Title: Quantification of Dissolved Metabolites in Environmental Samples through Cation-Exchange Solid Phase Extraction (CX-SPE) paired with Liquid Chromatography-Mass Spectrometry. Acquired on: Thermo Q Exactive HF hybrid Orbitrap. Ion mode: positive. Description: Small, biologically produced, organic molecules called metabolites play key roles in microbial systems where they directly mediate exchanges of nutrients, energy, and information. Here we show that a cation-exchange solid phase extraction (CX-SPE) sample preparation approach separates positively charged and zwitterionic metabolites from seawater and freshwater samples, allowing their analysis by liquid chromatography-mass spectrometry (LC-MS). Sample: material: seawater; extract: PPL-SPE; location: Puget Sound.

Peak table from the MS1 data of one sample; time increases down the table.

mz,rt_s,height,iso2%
209.154,765,1.6e4,-
158.081,765,1.5e4,-
180.102,765,1.5e4,-
336.862,771,1.5e4,-
252.025,775,2.6e4,-
356.880,776,2.1e4,-
102.034,776,1.5e4,-
240.918,778,2.7e4,-
186.912,779,2.2e4,-
213.094,781,2.1e4,-
314.017,781,1.6e4,-
164.107,783,1.6e4,-
167.093,784,1.7e4,-
116.028,784,1.5e4,-
89.060,785,1.6e4,-
369.101,786,1.7e4,-
300.885,787,4.1e4,-
678.996,787,1.5e4,-
322.867,787,1.5e4,-
178.993,791,1.8e4,-
149.060,791,1.5e4,-
103.051,794,1.8e4,-
290.884,795,1.8e4,-
105.045,799,6.4e4,-
362.023,802,2.9e4,-
192.138,803,3.3e4,-
162.929,805,1.8e4,-
112.062,806,8.9e4,-
96.056,806,6.4e4,-
120.056,806,4.4e4,-
107.061,806,3.9e4,-
97.051,806,2.5e4,-
85.051,806,1.9e4,-
144.081,806,1.7e4,-
134.096,806,1.6e4,-
200.975,806,1.6e4,-
402.016,807,2.1e4,-
140.143,807,1.7e4,-
106.065,807,1.6e4,-
175.098,807,1.6e4,-
141.066,807,1.5e4,-
202.933,808,2.4e4,-
96.958,808,1.5e4,-
74.061,811,1.2e5,-
108.045,811,1.8e4,-
250.025,811,1.7e4,-
70.041,813,2.0e4,-
140.986,814,4.9e4,-
226.936,814,3.4e4,-
122.060,814,1.6e4,-
120.081,814,1.5e4,-
126.970,816,1.8e4,-
105.045,817,6.7e4,-
250.892,817,3.2e4,-
292.876,817,3.1e4,-
275.091,818,1.8e4,-
227.183,819,1.9e4,-
61.042,820,1.8e4,-
78.956,824,4.6e4,-
129.957,824,2.1e4,-
184.920,824,2.0e4,-
120.972,827,4.4e4,-
304.899,827,1.5e4,-
540.210,828,2.0e4,-
318.900,829,2.2e4,-
340.882,831,3.0e4,-
226.904,832,1.9e4,-
322.910,833,2.3e4,-
146.925,833,1.6e4,-
296.052,834,3.3e4,-
105.045,836,6.0e4,-
292.908,836,1.8e4,-
168.946,837,1.2e5,-
202.922,838,2.2e4,-
105.045,842,6.3e4,-
186.944,843,7.6e4,16
274.910,844,7.8e4,-
157.134,845,1.8e4,-
296.918,850,2.0e4,-
422.869,850,1.6e4,-
402.883,851,1.8e4,-
536.165,854,1.6e4,-
274.057,856,1.5e4,-
105.045,860,5.9e4,-
122.006,867,6.1e4,-
196.941,867,3.1e4,-
156.948,868,5.8e4,-
262.913,868,1.6e4,-
134.967,869,3.5e4,-
220.887,872,2.4e4,-
360.867,872,1.8e4,-
270.885,873,4.3e4,-
90.055,873,1.5e4,-
105.045,874,5.4e4,-
223.945,874,3.2e4,-
222.879,874,1.7e4,-
276.898,875,3.2e4,-
166.916,875,2.9e4,-
310.877,875,2.6e4,-
397.398,875,1.7e4,-
180.894,876,6.1e4,-
222.911,876,3.4e4,-
298.880,876,2.5e4,-
376.008,876,2.5e4,-
426.801,876,2.2e4,-
346.844,877,1.9e4,-
306.852,879,7.9e4,-
300.843,879,2.5e4,-
322.826,879,1.8e4,-
209.154,880,1.6e4,-
354.026,882,8.6e4,-
404.819,882,6.3e4,-
473.976,882,5.5e4,-
524.769,882,3.1e4,-
593.924,882,2.1e4,-
303.902,882,2.0e4,-
591.403,882,1.8e4,-
141.066,882,1.6e4,-
296.045,883,6.8e4,-
502.787,883,6.7e4,-
278.862,883,6.3e4,-
340.865,883,5.4e4,-
264.884,883,5.4e4,-
460.814,883,3.5e4,-
398.811,883,3.4e4,-
252.137,883,3.3e4,-
384.832,883,2.9e4,-
622.736,883,2.8e4,-
518.760,883,2.0e4,-
536.165,883,1.6e4,-
112.062,884,8.1e4,-
377.882,884,5.3e4,-
120.056,884,3.5e4,-
126.077,884,3.2e4,-
617.780,884,2.8e4,-
120.081,884,2.4e4,-
312.040,884,2.0e4,-
97.051,884,2.0e4,-
106.065,884,2.0e4,-
108.045,884,1.8e4,-
227.183,884,1.5e4,-
179.064,884,1.5e4,-
183.965,885,9.6e4,-
96.056,885,5.8e4,-
158.912,885,4.8e4,-
226.122,885,4.4e4,-
292.014,885,3.8e4,-
144.934,885,3.3e4,-
70.041,885,2.2e4,-
150.091,885,1.5e4,-
194.085,886,9.0e4,-
216.078,886,3.2e4,-
470.881,886,2.4e4,-
144.081,886,1.9e4,-
85.051,886,1.9e4,-
94.546,886,1.6e4,-
223.977,887,4.8e4,-
229.199,887,1.8e4,-
230.995,888,4.8e4,-
202.997,888,1.1e5,-
105.045,888,6.3e4,-
213.094,888,3.9e4,-
593.003,888,3.3e4,-
179.010,888,2.8e4,-
135.024,888,2.4e4,-
250.017,888,2.0e4,-
139.979,888,2.0e4,-
153.957,888,1.7e4,-
217.076,889,1.1e5,-
220.916,889,1.1e5,-
244.024,889,9.5e4,18
290.072,889,7.4e4,-
221.008,889,6.0e4,-
367.971,889,5.7e4,-
482.965,889,5.6e4,-
597.959,889,5.4e4,-
139.988,889,5.0e4,-
235.950,889,4.7e4,-
363.015,889,4.3e4,-
251.991,889,4.2e4,-
712.952,889,4.0e4,-
478.009,889,3.9e4,-
827.946,889,3.4e4,-
276.964,889,3.2e4,-
218.974,889,3.0e4,-
227.175,889,2.7e4,-
260.001,889,2.5e4,-
465.925,889,2.0e4,-
120.957,889,1.9e4,-
228.123,889,1.8e4,-
473.957,889,1.8e4,-
455.843,889,1.6e4,-
292.942,889,1.6e4,-
599.954,889,1.5e4,-
323.056,890,6.7e4,-
602.914,890,4.9e4,-
168.069,890,2.9e4,-
141.983,890,2.4e4,-
590.063,890,1.9e4,-
103.956,890,1.9e4,-
